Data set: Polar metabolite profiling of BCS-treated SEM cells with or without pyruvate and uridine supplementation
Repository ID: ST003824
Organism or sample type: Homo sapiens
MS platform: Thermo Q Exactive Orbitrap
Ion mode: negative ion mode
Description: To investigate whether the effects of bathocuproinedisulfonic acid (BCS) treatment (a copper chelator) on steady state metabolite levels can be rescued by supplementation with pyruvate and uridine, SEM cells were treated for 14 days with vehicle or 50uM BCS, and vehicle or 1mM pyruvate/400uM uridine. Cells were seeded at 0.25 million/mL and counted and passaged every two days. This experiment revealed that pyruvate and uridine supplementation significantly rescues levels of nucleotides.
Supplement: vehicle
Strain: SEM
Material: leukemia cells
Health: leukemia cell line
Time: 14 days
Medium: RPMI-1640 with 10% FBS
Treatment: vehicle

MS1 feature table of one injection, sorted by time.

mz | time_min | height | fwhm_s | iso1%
181.072 | 8.25 | 1.0e5 | 7 | -
426.937 | 8.25 | 9.8e4 | 4 | -
395.064 | 8.25 | 9.1e4 | 4 | -
243.009 | 8.25 | 9.1e4 | 9 | -
189.040 | 8.25 | 8.3e4 | 7 | -
329.153 | 8.25 | 6.8e4 | 4 | -
234.158 | 8.25 | 6.6e4 | 6 | -
352.056 | 8.27 | 2.7e5 | 7 | -
239.003 | 8.27 | 2.6e5 | 7 | -
352.070 | 8.27 | 2.4e5 | 6 | -
241.012 | 8.27 | 2.1e5 | 22 | -
350.054 | 8.27 | 2.1e5 | 9 | -
567.049 | 8.27 | 1.5e5 | 6 | -
342.980 | 8.27 | 1.3e5 | 10 | -
112.988 | 8.27 | 1.2e6 | 18 | -
353.053 | 8.27 | 1.1e6 | 9 | -
309.046 | 8.27 | 9.3e5 | 9 | 14
249.025 | 8.27 | 9.2e5 | 15 | -
244.023 | 8.27 | 6.6e5 | 11 | -
281.051 | 8.27 | 6.1e5 | 7 | 9
155.000 | 8.27 | 3.5e5 | 13 | -
185.969 | 8.27 | 2.9e5 | 9 | -
246.057 | 8.27 | 2.5e5 | 16 | 14
334.058 | 8.27 | 2.3e5 | 7 | -
319.995 | 8.27 | 1.8e5 | 5 | -
185.987 | 8.27 | 1.4e5 | 15 | -
325.095 | 8.27 | 1.4e5 | 6 | -
197.996 | 8.27 | 1.2e5 | 9 | -
277.056 | 8.27 | 1.1e5 | 29 | -
303.002 | 8.27 | 1.0e5 | 7 | -
356.998 | 8.27 | 1.0e5 | 9 | -
351.073 | 8.27 | 9.3e4 | 7 | -
325.058 | 8.27 | 9.2e4 | 3 | -
238.007 | 8.27 | 8.7e4 | 5 | -
291.008 | 8.27 | 8.6e4 | 10 | -
315.057 | 8.27 | 7.9e4 | 6 | -
638.999 | 8.27 | 7.9e4 | 8 | -
589.032 | 8.27 | 7.0e4 | 7 | -
509.017 | 8.27 | 7.0e4 | 10 | -
344.978 | 8.27 | 6.7e4 | 12 | -
477.069 | 8.27 | 6.6e4 | 4 | -
551.981 | 8.27 | 6.5e4 | 6 | -
223.996 | 8.27 | 6.3e4 | 4 | -
435.055 | 8.27 | 6.1e4 | 4 | -
350.976 | 8.27 | 6.1e4 | 9 | -
235.046 | 8.27 | 6.0e4 | 4 | -
229.086 | 8.27 | 5.9e4 | 4 | -
88.040 | 8.30 | 4.3e5 | 15 | -
124.988 | 8.30 | 3.3e5 | 21 | -
323.043 | 8.30 | 2.9e5 | 7 | -
246.020 | 8.30 | 2.3e5 | 12 | -
808.122 | 8.30 | 2.1e5 | 10 | -
343.052 | 8.30 | 1.2e5 | 10 | -
288.041 | 8.30 | 1.2e5 | 7 | -
305.032 | 8.30 | 9.6e4 | 7 | -
381.084 | 8.30 | 8.1e4 | 3 | -
437.071 | 8.30 | 7.6e4 | 7 | -
318.064 | 8.30 | 7.2e4 | 6 | -
466.012 | 8.30 | 6.9e4 | 6 | -
314.026 | 8.30 | 6.5e4 | 4 | -
487.994 | 8.30 | 5.9e4 | 4 | -
476.026 | 8.30 | 5.8e4 | 7 | -
289.037 | 8.32 | 4.4e5 | 6 | 11
403.556 | 8.32 | 1.4e5 | 12 | -
317.032 | 8.32 | 3.0e5 | 10 | 5
513.025 | 8.32 | 1.2e5 | 10 | -
199.991 | 8.32 | 1.2e5 | 12 | -
291.024 | 8.32 | 9.9e4 | 3 | -
293.052 | 8.32 | 9.1e4 | 10 | -
226.907 | 8.32 | 8.3e4 | 10 | -
316.036 | 8.32 | 8.0e4 | 10 | -
72.943 | 8.32 | 6.1e4 | 6 | -
412.041 | 8.32 | 5.7e4 | 7 | -
331.048 | 8.32 | 5.6e4 | 10 | -
380.066 | 8.34 | 8.4e5 | 3 | -
336.046 | 8.34 | 8.1e5 | 3 | -
257.981 | 8.34 | 4.0e5 | 4 | -
362.054 | 8.34 | 2.8e5 | 3 | -
379.068 | 8.34 | 2.3e5 | 6 | -
362.993 | 8.34 | 2.2e5 | 3 | -
586.993 | 8.34 | 2.1e5 | 6 | -
260.992 | 8.34 | 1.8e5 | 6 | -
259.985 | 8.34 | 1.4e5 | 6 | -
276.987 | 8.34 | 1.3e5 | 6 | -
361.057 | 8.34 | 9.7e4 | 6 | -
275.041 | 8.34 | 9.7e4 | 10 | -
319.048 | 8.34 | 8.1e4 | 9 | -
196.986 | 8.35 | 8.7e5 | 10 | -
92.928 | 8.35 | 5.7e5 | 12 | -
179.056 | 8.35 | 3.1e5 | 13 | -
72.993 | 8.35 | 1.7e5 | 38 | -
310.998 | 8.35 | 1.4e5 | 7 | -
294.994 | 8.35 | 1.4e5 | 12 | -
248.054 | 8.35 | 1.2e5 | 11 | -
311.062 | 8.35 | 8.0e4 | 7 | -
322.046 | 8.35 | 7.1e4 | 9 | -
221.082 | 8.35 | 6.1e4 | 4 | -
318.048 | 8.35 | 5.5e4 | 4 | -
230.986 | 8.35 | 5.5e4 | 4 | -
174.041 | 8.37 | 1.2e6 | 18 | 9
182.988 | 8.37 | 1.0e6 | 10 | -
130.023 | 8.37 | 6.2e5 | 47 | 17
88.004 | 8.37 | 6.1e5 | 47 | -
94.925 | 8.37 | 4.0e5 | 12 | -
198.983 | 8.37 | 3.1e5 | 10 | -
344.030 | 8.37 | 2.8e5 | 6 | -
160.025 | 8.37 | 2.7e5 | 11 | -
128.892 | 8.37 | 2.0e5 | 9 | -
214.012 | 8.37 | 1.8e5 | 9 | -
130.889 | 8.37 | 1.6e5 | 10 | -
299.022 | 8.37 | 1.4e5 | 4 | -
393.037 | 8.37 | 1.4e5 | 7 | -
86.001 | 8.37 | 1.1e5 | 10 | -
289.020 | 8.37 | 8.2e4 | 5 | -
326.965 | 8.37 | 7.3e4 | 4 | -
105.019 | 8.40 | 1.1e6 | 23 | -
345.027 | 8.40 | 9.2e5 | 8 | 11
193.024 | 8.40 | 2.9e5 | 9 | -
178.975 | 8.40 | 2.9e5 | 9 | -
154.014 | 8.40 | 2.6e5 | 44 | -
127.999 | 8.40 | 2.2e5 | 97 | -
219.051 | 8.40 | 1.5e5 | 14 | -
176.028 | 8.40 | 1.2e5 | 9 | -
247.004 | 8.40 | 9.7e4 | 6 | -
398.058 | 8.40 | 9.3e4 | 6 | -
247.994 | 8.40 | 8.9e4 | 8 | -
314.025 | 8.40 | 8.4e4 | 4 | -
242.007 | 8.40 | 7.4e4 | 4 | -
244.985 | 8.40 | 7.0e4 | 4 | -
421.043 | 8.40 | 6.7e4 | 6 | -
283.958 | 8.40 | 6.7e4 | 3 | -
301.036 | 8.40 | 6.2e4 | 4 | -
313.004 | 8.40 | 6.0e4 | 32 | -
441.015 | 8.40 | 5.7e4 | 7 | -
404.045 | 8.40 | 5.6e4 | 9 | -
390.036 | 8.41 | 9.2e5 | 8 | -
379.032 | 8.41 | 8.3e5 | 6 | 13
371.047 | 8.41 | 4.4e5 | 8 | 13
305.015 | 8.41 | 1.5e5 | 9 | -
374.054 | 8.41 | 7.5e4 | 8 | -
409.043 | 8.42 | 9.8e5 | 15 | 18
145.062 | 8.42 | 5.3e5 | 9 | -
319.031 | 8.42 | 4.2e5 | 10 | 19
390.048 | 8.42 | 3.5e5 | 12 | -
158.993 | 8.42 | 3.4e5 | 17 | -
406.044 | 8.42 | 2.9e5 | 15 | -
222.991 | 8.42 | 2.7e5 | 6 | -
378.036 | 8.42 | 2.6e5 | 7 | -
361.022 | 8.42 | 2.5e5 | 6 | -
408.046 | 8.42 | 2.2e5 | 20 | -
351.038 | 8.42 | 1.9e5 | 3 | -
132.868 | 8.42 | 1.8e5 | 15 | -
379.069 | 8.42 | 1.8e5 | 14 | -
397.043 | 8.42 | 1.4e5 | 9 | -
178.992 | 8.42 | 1.4e5 | 35 | -
138.015 | 8.42 | 1.1e5 | 9 | -
172.025 | 8.42 | 1.1e5 | 18 | -
405.028 | 8.42 | 1.1e5 | 30 | -
333.027 | 8.42 | 9.9e4 | 10 | -
389.053 | 8.42 | 9.6e4 | 9 | -
358.016 | 8.42 | 8.3e4 | 6 | -
235.061 | 8.42 | 8.1e4 | 3 | -
375.998 | 8.42 | 7.9e4 | 12 | -
100.004 | 8.42 | 7.4e4 | 11 | -
305.032 | 8.42 | 7.0e4 | 5 | -
296.015 | 8.42 | 6.8e4 | 5 | -
394.043 | 8.42 | 6.4e4 | 3 | -
403.061 | 8.42 | 6.4e4 | 5 | -
418.043 | 8.42 | 6.3e4 | 5 | -
360.025 | 8.42 | 5.6e4 | 3 | -
364.057 | 8.42 | 5.3e4 | 5 | -
215.033 | 8.45 | 3.3e5 | 15 | -
199.805 | 8.45 | 1.6e5 | 8 | -
226.018 | 8.45 | 1.6e5 | 34 | -
217.030 | 8.45 | 1.4e5 | 8 | -
138.986 | 8.45 | 1.0e5 | 32 | -
364.991 | 8.47 | 6.6e5 | 3 | 20
380.065 | 8.47 | 3.3e5 | 3 | -
362.053 | 8.47 | 1.3e5 | 8 | -
134.046 | 8.47 | 1.2e5 | 14 | -
396.971 | 8.47 | 8.6e4 | 6 | -
131.071 | 8.47 | 8.0e4 | 29 | -
259.985 | 8.47 | 7.7e4 | 5 | -
258.985 | 8.47 | 5.8e4 | 5 | -
405.048 | 8.49 | 6.0e4 | 22 | -
664.119 | 8.50 | 2.0e5 | 9 | 29
578.949 | 8.50 | 1.5e5 | 13 | 24
304.067 | 8.50 | 1.4e5 | 12 | -
137.024 | 8.50 | 1.2e5 | 29 | -
349.998 | 8.50 | 7.9e4 | 12 | -
423.058 | 8.50 | 7.7e4 | 26 | -
86.025 | 8.50 | 6.1e4 | 27 | -
159.103 | 8.50 | 5.6e4 | 12 | -
231.051 | 8.52 | 9.2e4 | 8 | -
372.971 | 8.52 | 8.4e4 | 17 | -
281.028 | 8.52 | 6.2e4 | 21 | -
343.029 | 8.54 | 7.1e4 | 29 | -
139.985 | 8.55 | 9.2e5 | 14 | -
143.108 | 8.55 | 8.8e5 | 38 | -
123.015 | 8.55 | 1.4e5 | 32 | -
562.954 | 8.55 | 1.4e5 | 11 | -
295.885 | 8.55 | 9.7e4 | 11 | -
546.958 | 8.55 | 9.5e4 | 11 | 31
197.979 | 8.55 | 9.2e4 | 8 | -
506.981 | 8.55 | 8.7e4 | 9 | -
297.883 | 8.55 | 6.1e4 | 23 | -
464.991 | 8.55 | 6.0e4 | 15 | -
261.982 | 8.55 | 5.9e4 | 3 | -
167.005 | 8.57 | 3.9e5 | 32 | -
200.020 | 8.57 | 1.1e5 | 39 | -
423.039 | 8.57 | 1.0e5 | 30 | -
141.980 | 8.57 | 1.0e5 | 9 | -
390.982 | 8.57 | 8.4e4 | 15 | -
305.051 | 8.57 | 8.1e4 | 11 | -
200.174 | 8.57 | 7.1e4 | 24 | -
100.988 | 8.57 | 6.7e4 | 14 | -
127.040 | 8.57 | 6.5e4 | 26 | -
153.092 | 8.57 | 5.4e4 | 12 | -
136.040 | 8.60 | 2.0e5 | 30 | -
321.047 | 8.60 | 1.8e5 | 24 | -
197.996 | 8.60 | 1.3e5 | 24 | -
223.028 | 8.60 | 1.1e5 | 33 | -
98.025 | 8.60 | 1.1e5 | 30 | -
197.995 | 8.60 | 9.5e4 | 17 | -
155.108 | 8.60 | 6.8e4 | 11 | -
152.981 | 8.60 | 6.7e4 | 24 | -
201.052 | 8.60 | 5.8e4 | 8 | -
249.170 | 8.60 | 5.6e4 | 30 | -
441.049 | 8.62 | 5.5e4 | 24 | -
171.103 | 8.62 | 2.6e5 | 30 | -
323.062 | 8.62 | 1.7e5 | 19 | -
201.982 | 8.62 | 1.6e5 | 30 | -
143.035 | 8.62 | 1.4e5 | 29 | -
150.002 | 8.62 | 1.3e5 | 30 | -
161.046 | 8.62 | 1.1e5 | 27 | -
166.014 | 8.62 | 1.1e5 | 35 | -
200.986 | 8.62 | 8.3e4 | 11 | -
399.042 | 8.62 | 8.1e4 | 25 | -
327.057 | 8.62 | 6.5e4 | 15 | -
142.015 | 8.62 | 5.8e4 | 26 | -
351.020 | 8.62 | 5.6e4 | 18 | -
280.973 | 8.62 | 5.5e4 | 12 | -
308.099 | 8.65 | 2.9e5 | 14 | 12
197.977 | 8.65 | 1.2e5 | 15 | -
137.036 | 8.65 | 1.2e5 | 29 | -
198.986 | 8.65 | 1.1e5 | 27 | -
125.024 | 8.65 | 1.1e5 | 24 | -
151.004 | 8.65 | 1.0e5 | 14 | -
233.067 | 8.65 | 8.3e4 | 14 | -
561.970 | 8.65 | 8.0e4 | 12 | -
173.045 | 8.65 | 8.0e4 | 30 | -
250.029 | 8.65 | 6.4e4 | 12 | -
234.158 | 8.65 | 5.5e4 | 23 | -
142.051 | 8.65 | 5.5e4 | 18 | -
88.012 | 8.65 | 5.5e4 | 14 | -
118.051 | 8.67 | 8.4e5 | 11 | -
130.051 | 8.67 | 5.6e5 | 5 | -
76.970 | 8.67 | 3.4e5 | 32 | -
155.000 | 8.67 | 3.1e5 | 33 | -
145.051 | 8.67 | 1.6e5 | 32 | -
215.056 | 8.67 | 1.1e5 | 17 | -
185.118 | 8.67 | 1.0e5 | 27 | -
250.144 | 8.67 | 8.2e4 | 33 | -
177.040 | 8.67 | 7.8e4 | 18 | -
149.034 | 8.67 | 6.9e4 | 21 | -
199.134 | 8.67 | 6.1e4 | 18 | -
221.082 | 8.67 | 5.8e4 | 18 | -
387.078 | 8.69 | 1.2e5 | 11 | -
105.019 | 8.70 | 6.6e5 | 6 | -
123.061 | 8.70 | 4.2e5 | 11 | -
220.179 | 8.70 | 3.7e5 | 33 | -
129.092 | 8.70 | 2.9e5 | 30 | -
101.061 | 8.70 | 2.8e5 | 30 | -
166.054 | 8.70 | 2.7e5 | 32 | -
413.076 | 8.70 | 1.5e5 | 11 | 22
211.001 | 8.70 | 1.4e5 | 11 | -
165.033 | 8.70 | 1.3e5 | 6 | -
320.965 | 8.70 | 1.3e5 | 11 | 8
158.127 | 8.70 | 1.2e5 | 29 | -
199.991 | 8.70 | 1.2e5 | 30 | -
205.160 | 8.70 | 1.1e5 | 29 | -
317.049 | 8.70 | 1.0e5 | 9 | 14
118.041 | 8.70 | 9.5e4 | 26 | -
379.050 | 8.70 | 8.5e4 | 12 | -
361.039 | 8.70 | 7.9e4 | 15 | -
199.098 | 8.70 | 7.9e4 | 27 | -
201.113 | 8.70 | 7.7e4 | 27 | -
352.057 | 8.70 | 6.3e4 | 9 | -
74.025 | 8.70 | 6.1e4 | 21 | -
216.032 | 8.70 | 5.8e4 | 6 | -
164.035 | 8.70 | 5.6e4 | 29 | -
399.096 | 8.70 | 5.4e4 | 6 | -
395.064 | 8.72 | 2.8e5 | 14 | 19
241.217 | 8.72 | 9.5e4 | 30 | -
281.470 | 8.72 | 7.8e4 | 12 | -
353.071 | 8.72 | 6.8e4 | 9 | -
369.085 | 8.72 | 9.3e5 | 7 | 13
364.056 | 8.72 | 7.1e5 | 13 | -
115.076 | 8.72 | 7.0e5 | 33 | -
563.949 | 8.72 | 6.4e5 | 15 | 24
171.139 | 8.72 | 4.3e5 | 32 | -
337.058 | 8.72 | 3.1e5 | 12 | -
309.063 | 8.72 | 2.7e5 | 6 | -
129.056 | 8.72 | 2.3e5 | 32 | -
368.088 | 8.72 | 2.1e5 | 7 | -
110.025 | 8.72 | 1.9e5 | 32 | -
95.980 | 8.72 | 1.9e5 | 32 | -
143.071 | 8.72 | 1.9e5 | 29 | -
93.034 | 8.72 | 1.7e5 | 30 | -
185.082 | 8.72 | 1.4e5 | 30 | -
422.004 | 8.72 | 1.3e5 | 23 | -
193.008 | 8.72 | 1.2e5 | 30 | -
402.061 | 8.72 | 1.2e5 | 18 | 26
254.015 | 8.72 | 1.2e5 | 21 | -
375.078 | 8.72 | 1.1e5 | 12 | -
169.087 | 8.72 | 1.1e5 | 27 | -
187.098 | 8.72 | 1.1e5 | 32 | -
311.062 | 8.72 | 1.1e5 | 9 | -
394.067 | 8.72 | 1.0e5 | 6 | -
213.186 | 8.72 | 1.0e5 | 27 | -
353.089 | 8.72 | 9.6e4 | 13 | -
144.111 | 8.72 | 8.8e4 | 26 | -
187.022 | 8.72 | 7.2e4 | 7 | -
362.054 | 8.72 | 6.9e4 | 6 | -
380.049 | 8.72 | 6.5e4 | 28 | -
363.073 | 8.72 | 6.4e4 | 16 | -
173.118 | 8.72 | 6.0e4 | 8 | -
291.160 | 8.72 | 5.8e4 | 30 | -
149.009 | 8.72 | 5.3e4 | 23 | -
365.994 | 8.74 | 5.7e4 | 7 | -
121.029 | 8.75 | 7.8e5 | 33 | -
382.080 | 8.75 | 4.5e5 | 13 | 14
382.067 | 8.75 | 3.5e5 | 12 | -
380.065 | 8.75 | 3.2e5 | 11 | -
353.054 | 8.75 | 3.0e5 | 13 | 11
364.069 | 8.75 | 2.1e5 | 13 | -
381.084 | 8.75 | 1.5e5 | 12 | -
197.977 | 8.75 | 1.2e5 | 15 | -
239.060 | 8.75 | 1.2e5 | 32 | -
121.012 | 8.75 | 1.1e5 | 9 | -
116.035 | 8.75 | 1.1e5 | 32 | -
346.993 | 8.75 | 9.5e4 | 10 | -
221.030 | 8.75 | 8.6e4 | 21 | -
351.038 | 8.75 | 8.4e4 | 9 | -
336.062 | 8.75 | 7.8e4 | 9 | -
191.010 | 8.75 | 6.6e4 | 10 | -
117.056 | 8.75 | 5.4e4 | 20 | -
145.087 | 8.75 | 5.3e4 | 12 | -
357.068 | 8.77 | 7.4e5 | 11 | 12
448.019 | 8.77 | 3.4e5 | 9 | 23
402.014 | 8.77 | 7.6e4 | 9 | -
399.023 | 8.77 | 5.8e4 | 9 | -
255.992 | 8.77 | 1.1e6 | 9 | 11
163.073 | 8.77 | 1.0e6 | 12 | -
75.009 | 8.77 | 8.8e5 | 52 | -
154.062 | 8.77 | 7.1e5 | 12 | -
212.002 | 8.77 | 5.5e5 | 15 | 12
138.015 | 8.77 | 3.3e5 | 10 | -
430.009 | 8.77 | 3.0e5 | 10 | 18
87.045 | 8.77 | 2.8e5 | 30 | -
203.020 | 8.77 | 2.5e5 | 12 | -
227.202 | 8.77 | 2.2e5 | 32 | -
137.007 | 8.77 | 1.4e5 | 9 | -
269.014 | 8.77 | 1.3e5 | 12 | -
110.991 | 8.77 | 1.0e5 | 36 | -
277.974 | 8.77 | 8.7e4 | 7 | -
413.057 | 8.77 | 8.6e4 | 17 | -
113.061 | 8.77 | 7.9e4 | 27 | -
275.092 | 8.77 | 7.8e4 | 13 | -
395.047 | 8.77 | 6.6e4 | 12 | -
129.030 | 8.77 | 6.5e4 | 27 | -
135.032 | 8.77 | 6.4e4 | 10 | -
129.014 | 8.77 | 6.1e4 | 6 | -
512.991 | 8.77 | 6.0e4 | 7 | -
382.034 | 8.77 | 5.8e4 | 10 | -
422.040 | 8.77 | 5.5e4 | 6 | -
100.987 | 8.77 | 5.4e4 | 7 | -
198.061 | 8.77 | 5.3e4 | 15 | -
397.080 | 8.79 | 7.0e4 | 24 | -
119.035 | 8.80 | 6.0e5 | 14 | -
233.030 | 8.80 | 2.2e5 | 28 | -
183.103 | 8.80 | 8.9e4 | 27 | -
92.022 | 8.80 | 7.8e4 | 27 | -
152.035 | 8.80 | 6.9e4 | 27 | -
122.033 | 8.80 | 5.8e4 | 24 | -
220.147 | 8.80 | 5.4e4 | 10 | -
419.068 | 8.82 | 1.8e5 | 25 | 17
435.078 | 8.82 | 1.6e5 | 12 | 24
159.066 | 8.82 | 1.4e5 | 30 | -
157.051 | 8.82 | 1.2e5 | 32 | -
108.004 | 8.82 | 1.2e5 | 29 | -
545.080 | 8.82 | 6.9e4 | 11 | -
333.077 | 8.82 | 6.3e4 | 9 | -
288.120 | 8.82 | 5.7e4 | 7 | -
523.098 | 8.84 | 5.4e4 | 10 | -
408.060 | 8.85 | 8.1e5 | 16 | -
401.057 | 8.85 | 6.8e5 | 25 | -
265.056 | 8.85 | 2.4e5 | 10 | -
407.063 | 8.85 | 2.4e5 | 18 | -
151.994 | 8.85 | 1.1e5 | 30 | -
